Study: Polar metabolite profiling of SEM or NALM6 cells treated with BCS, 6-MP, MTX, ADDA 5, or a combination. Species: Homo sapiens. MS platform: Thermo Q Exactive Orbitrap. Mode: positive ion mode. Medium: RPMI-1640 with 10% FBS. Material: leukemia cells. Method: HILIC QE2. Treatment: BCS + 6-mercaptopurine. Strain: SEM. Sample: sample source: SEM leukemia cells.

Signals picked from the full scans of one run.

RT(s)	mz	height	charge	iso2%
64	154.134	1.7e5	-	-
64	220.156	1.6e5	-	-
64	221.151	1.3e5	-	-
66	227.104	1.3e5	-	-
67	99.079	1.2e6	-	-
69	115.050	1.4e6	-	-
69	76.039	1.4e6	-	-
69	86.084	6.2e5	-	-
69	98.068	3.2e5	-	-
69	86.073	2.6e5	-	-
69	277.140	1.9e5	-	-
69	124.071	1.9e5	-	-
69	173.082	1.7e5	-	-
69	152.093	1.4e5	-	-
70	73.076	1.2e6	-	-
70	103.050	3.5e5	-	-
70	203.104	2.5e5	-	-
70	133.063	2.1e5	-	-
70	159.077	2.1e5	-	-
70	188.103	2.1e5	-	-
70	274.141	2.0e5	-	-
70	248.114	1.9e5	-	-
70	89.035	1.8e5	-	-
70	187.083	1.7e5	-	-
70	238.093	1.7e5	-	-
70	157.061	1.7e5	-	-
70	147.067	1.7e5	-	-
70	214.109	1.5e5	-	-
70	252.145	1.3e5	-	-
70	196.083	1.2e5	-	-
70	193.145	1.2e5	-	-
70	115.123	1.2e5	-	-
72	85.073	1.9e5	-	-
72	98.079	1.3e5	-	-
73	99.079	1.3e6	-	-
73	72.068	6.2e5	-	-
73	108.068	1.5e5	-	-
73	140.101	1.4e5	-	-
73	253.140	1.4e5	-	-
75	460.203	4.0e5	-	-
75	663.453	3.1e5	-	-
75	98.075	3.1e5	-	-
75	399.249	2.2e5	-	-
75	421.334	1.8e5	-	-
75	198.185	1.7e5	-	-
75	352.320	1.7e5	-	-
75	178.159	1.6e5	-	-
76	119.082	1.4e6	-	-
76	101.035	1.4e6	-	-
76	125.094	2.2e5	-	-
78	181.991	1.7e5	-	-
78	98.060	1.6e5	-	-
78	128.953	1.6e5	-	-
78	94.053	1.4e5	-	-
79	244.190	4.7e5	-	-
79	89.060	1.2e5	-	-
81	120.066	5.0e5	-	-
82	127.061	1.8e5	-	-
87	145.097	4.6e5	-	-
87	173.103	2.6e5	-	-
87	113.082	2.2e5	-	-
87	159.077	1.9e5	-	-
87	157.097	1.9e5	-	-
87	194.093	1.8e5	-	-
87	239.114	1.7e5	-	-
87	242.125	1.7e5	-	-
87	147.078	1.6e5	-	-
87	266.124	1.6e5	-	-
87	171.076	1.4e5	-	-
87	237.109	1.4e5	-	-
87	158.056	1.3e5	-	-
87	254.124	1.3e5	-	-
87	187.083	1.3e5	-	-
87	223.130	1.3e5	-	-
87	279.119	1.2e5	-	-
87	261.109	1.2e5	-	-
87	128.045	1.2e5	-	-
88	86.084	6.6e5	-	-
90	118.061	1.6e5	-	-
91	102.128	1.5e5	-	-
91	327.007	1.3e5	-	-
93	178.123	1.2e6	-	-
93	280.136	9.4e5	-	-
93	420.331	7.5e5	1	-
93	296.131	7.3e5	-	-
93	721.505	5.0e5	-	-
93	285.094	2.7e5	-	-
93	86.073	2.1e5	-	-
93	182.190	2.1e5	-	-
93	150.128	2.0e5	-	-
93	352.320	1.8e5	-	-
93	116.071	1.6e5	-	-
93	192.138	1.6e5	-	-
93	198.185	1.5e5	-	-
93	191.164	1.2e5	-	-
94	82.053	1.2e6	-	-
94	380.167	3.4e5	-	-
94	460.203	3.0e5	-	-
94	239.149	2.0e5	-	-
94	124.102	1.6e5	-	-
94	219.099	1.4e5	-	-
94	123.041	1.4e5	-	-
94	200.184	1.3e5	-	-
96	306.263	1.8e5	-	-
97	109.063	1.5e5	-	-
97	93.021	1.5e5	-	-
99	100.087	1.1e6	-	-
100	90.055	4.1e5	-	-
100	125.092	3.1e5	-	-
100	86.073	2.8e5	-	-
100	129.121	1.4e5	-	-
100	102.068	1.2e5	-	-
102	124.082	1.5e6	-	-
102	245.151	2.8e5	-	-
102	154.117	2.6e5	-	-
102	162.090	2.3e5	-	-
102	104.090	1.9e5	-	-
102	274.140	1.6e5	-	-
102	162.086	1.4e5	-	-
103	218.140	3.2e5	-	-
103	272.161	2.7e5	-	-
103	235.166	2.7e5	-	-
103	224.150	2.7e5	-	-
103	187.098	2.6e5	-	-
103	237.146	2.5e5	-	-
103	265.140	2.5e5	-	-
103	191.112	1.8e5	-	-
103	230.140	1.5e5	-	-
103	241.119	1.4e5	-	-
106	887.562	1.3e6	1	-
106	107.060	1.3e6	-	-
106	902.392	1.2e6	1	-
106	838.557	9.5e5	1	-
106	674.285	9.0e5	-	-
106	836.542	9.0e5	-	-
106	902.574	7.6e5	1	-
106	788.543	7.4e5	-	-
106	812.544	7.3e5	1	-
106	885.366	7.1e5	-	-
106	663.453	7.0e5	-	-
106	840.572	6.6e5	-	-
106	762.526	6.5e5	-	-
106	210.135	5.3e5	-	-
106	814.558	5.3e5	-	-
106	155.129	4.9e5	-	-
106	680.478	4.0e5	-	-
106	605.549	3.8e5	-	-
106	577.518	3.2e5	-	-
106	105.045	3.2e5	-	-
106	880.586	3.0e5	-	-
106	160.108	2.3e5	-	-
106	209.140	1.7e5	-	-
106	247.166	1.5e5	-	-
108	538.519	8.4e5	-	-
109	750.539	1.3e6	1	-
109	838.627	1.2e6	1	-
109	858.597	1.1e6	-	-
109	767.539	9.8e5	-	-
109	520.508	5.3e5	-	-
109	778.572	4.3e5	1	-
109	84.284	4.3e5	-	-
109	818.603	4.2e5	-	-
109	795.570	4.1e5	-	-
109	716.521	3.6e5	-	-
109	82.048	2.8e5	-	-
114	840.642	2.6e5	-	-
114	466.175	2.4e5	-	-
115	744.588	1.5e6	1	-
115	792.588	1.4e6	1	-
115	756.551	1.4e6	1	-
115	475.087	1.4e6	1	35
115	99.079	1.3e6	-	-
115	115.050	1.2e6	-	-
115	856.582	1.2e6	-	-
115	82.052	1.2e6	-	-
115	119.081	1.1e6	-	-
115	862.623	1.1e6	1	-
115	718.536	1.1e6	1	-
115	457.303	1.0e6	-	-
115	163.075	9.8e5	-	-
115	704.523	9.4e5	-	-
115	87.399	9.0e5	-	-
115	794.567	8.9e5	-	-
115	118.065	8.7e5	-	-
115	854.567	8.7e5	1	-
115	772.619	8.6e5	1	-
115	725.528	8.2e5	1	-
115	299.161	8.0e5	-	-
115	84.620	7.9e5	-	-
115	796.582	7.8e5	1	-
115	81.394	7.7e5	-	-
115	813.681	7.4e5	-	-
115	716.557	7.1e5	1	-
115	384.771	7.0e5	2	-
115	720.550	7.0e5	1	-
115	774.633	6.6e5	-	-
115	237.112	6.5e5	-	-
115	860.612	6.2e5	-	-
115	859.602	6.2e5	-	-
115	90.066	6.1e5	-	-
115	89.842	6.0e5	-	-
115	406.999	5.8e5	-	-
115	84.285	5.8e5	-	-
115	420.331	5.7e5	-	-
115	352.159	5.7e5	-	-
115	692.556	5.6e5	1	-
115	780.587	5.6e5	-	-
115	754.535	5.4e5	-	-
115	800.614	5.3e5	-	-
115	84.507	5.2e5	-	-
115	700.570	5.1e5	-	-
115	675.541	5.1e5	-	-
115	421.317	5.0e5	-	-
115	87.511	4.8e5	-	-
115	329.004	4.5e5	-	-
115	740.521	4.4e5	-	-
115	221.117	4.3e5	-	-
115	327.008	4.3e5	-	-
115	87.623	4.3e5	-	-
115	690.539	4.2e5	-	-
115	125.000	4.2e5	-	-
115	255.122	4.1e5	-	-
115	453.368	4.1e5	-	-
115	776.579	4.0e5	-	-
115	449.348	3.6e5	-	-
115	680.520	3.5e5	-	-
115	387.192	3.2e5	-	-
115	312.101	3.1e5	-	-
115	446.992	3.1e5	-	-
115	89.953	3.0e5	-	-
115	81.505	3.0e5	-	-
115	731.605	3.0e5	-	-
115	87.398	2.9e5	-	-
115	650.438	2.7e5	-	-
115	811.665	2.6e5	-	-
115	124.073	2.5e5	-	-
115	124.124	2.5e5	-	-
115	312.325	2.5e5	-	-
115	502.040	2.3e5	-	-
116	470.068	1.4e6	-	-
116	167.129	1.3e6	-	-
116	100.087	1.3e6	-	-
116	194.140	1.0e6	-	-
116	99.092	1.0e6	-	-
116	369.351	9.4e5	-	-
116	96.056	7.8e5	-	-
116	209.117	7.6e5	-	-
116	530.288	7.5e5	-	-
116	84.044	6.2e5	-	-
116	119.086	6.0e5	-	-
116	171.124	4.6e5	-	-
116	284.070	4.5e5	-	-
116	143.101	4.4e5	-	-
116	804.551	3.8e5	-	-
116	90.177	3.2e5	-	-
116	191.129	3.2e5	-	-
116	742.536	2.9e5	-	-
116	250.129	2.8e5	-	-
116	193.122	2.5e5	-	-
116	89.840	2.1e5	-	-
116	174.089	2.0e5	-	-
116	133.079	1.8e5	-	-
118	193.128	2.3e5	-	-
118	460.328	1.5e5	-	-
121	701.556	1.3e6	1	-
121	522.355	1.3e6	1	-
121	243.183	6.7e5	-	-
121	544.340	6.7e5	-	-
121	822.634	6.1e5	-	-
121	309.226	5.9e5	-	-
121	266.075	5.4e5	-	-
121	572.334	4.4e5	-	-
121	502.292	3.8e5	-	-
121	378.987	3.6e5	-	-
121	501.115	3.5e5	-	-
121	254.211	3.3e5	-	-
121	135.080	2.6e5	-	-
122	370.354	3.0e5	-	-
122	216.124	2.8e5	-	-
124	251.185	1.5e6	-	-
124	315.122	7.8e5	-	-
124	332.149	5.9e5	-	-
124	380.164	3.2e5	-	-
124	295.211	3.0e5	-	-
124	242.175	2.7e5	-	-
124	217.107	2.6e5	-	-
124	135.080	2.4e5	-	-
124	179.064	1.9e5	-	-
125	208.156	2.2e5	-	-
127	73.076	1.1e6	-	-
127	152.118	4.8e5	-	-
127	145.097	4.3e5	-	-
127	225.098	2.9e5	-	-
127	126.086	2.5e5	-	-
127	221.103	2.4e5	-	-
127	272.161	2.1e5	-	-
127	196.108	1.9e5	-	-
127	200.103	1.9e5	-	-
127	235.119	1.7e5	-	-
127	72.044	1.3e5	-	-
128	107.060	1.3e6	-	-
128	99.068	6.0e5	-	-
128	233.151	5.5e5	-	-
128	169.145	3.8e5	-	-
128	209.154	3.4e5	-	-
128	167.112	1.7e5	-	-
130	139.074	1.5e6	-	-
130	747.571	1.4e6	-	-
130	774.598	1.2e6	-	-
130	756.551	9.8e5	-	-
130	767.575	8.5e5	-	-
130	208.169	8.1e5	-	-
130	118.065	7.3e5	-	-
130	432.280	6.2e5	-	-
130	163.148	6.1e5	-	-
130	750.540	5.4e5	-	-
130	745.592	5.0e5	-	-
130	380.036	4.7e5	-	-
130	149.095	4.4e5	-	-
130	250.063	4.0e5	-	-
130	181.159	3.5e5	-	-
130	193.159	3.5e5	-	-
130	216.196	3.2e5	-	-
130	358.367	3.2e5	-	-
130	229.199	2.8e5	-	-
130	791.562	2.4e5	-	-
130	211.169	2.3e5	-	-
130	179.112	2.1e5	-	-
131	229.119	5.1e5	-	-
131	111.079	3.6e5	-	-
131	237.170	2.3e5	-	-
133	109.063	1.8e5	-	-
134	348.064	1.5e6	1	-
134	74.060	1.1e6	-	-
134	136.051	4.6e5	-	-
134	247.130	4.4e5	-	-
134	248.114	4.2e5	-	-
134	98.074	4.2e5	-	-
134	150.086	4.1e5	-	-
134	100.039	4.0e5	-	-
134	234.098	3.9e5	-	-
134	127.098	3.6e5	-	-
134	245.114	2.9e5	-	-
134	158.129	2.3e5	-	-
134	162.066	2.3e5	-	-
136	131.081	1.5e6	-	-
136	84.056	1.5e6	-	-
136	141.077	1.4e6	-	-
136	158.092	1.3e6	-	-
136	99.092	1.3e6	-	-
136	127.087	1.3e6	-	-
136	130.098	1.3e6	-	-
136	193.108	1.3e6	-	-
136	116.082	1.2e6	-	-
136	165.077	1.2e6	-	-
136	89.071	1.2e6	-	-
136	183.088	1.2e6	-	-
136	144.077	1.1e6	-	-
136	168.113	1.1e6	-	-
136	142.061	1.0e6	-	-
136	194.104	1.0e6	-	-
136	168.077	1.0e6	-	-
136	100.050	9.9e5	-	-
136	123.067	9.8e5	-	-
136	209.103	9.7e5	-	-
136	129.066	9.6e5	-	-
136	195.088	9.6e5	-	-
136	75.055	9.6e5	-	-
136	129.102	9.4e5	-	-
136	164.093	9.3e5	-	-
136	206.104	9.2e5	-	-
136	95.060	9.0e5	-	-
136	177.113	8.7e5	-	-
136	111.055	8.5e5	-	-
136	183.124	8.4e5	-	-
136	184.108	8.4e5	-	-
136	74.096	8.2e5	-	-
136	86.060	8.1e5	-	-
136	185.103	8.1e5	-	-
136	141.066	7.6e5	-	-
136	186.087	7.6e5	-	-
136	182.092	7.5e5	-	-
136	114.103	7.4e5	-	-
136	156.113	7.3e5	-	-
136	143.081	7.3e5	-	-
136	344.227	7.2e5	-	-
136	175.098	7.1e5	-	-
136	172.108	7.0e5	-	-
136	144.113	6.8e5	-	-
136	199.119	6.8e5	-	-
136	191.093	6.6e5	-	-
136	130.061	6.6e5	-	-
136	172.072	6.6e5	-	-
136	210.098	6.6e5	-	-
136	139.087	6.6e5	-	-
136	171.088	6.5e5	-	-
136	224.114	6.4e5	-	-
136	169.072	6.3e5	-	-
136	181.072	6.3e5	-	-
136	164.082	6.2e5	-	-
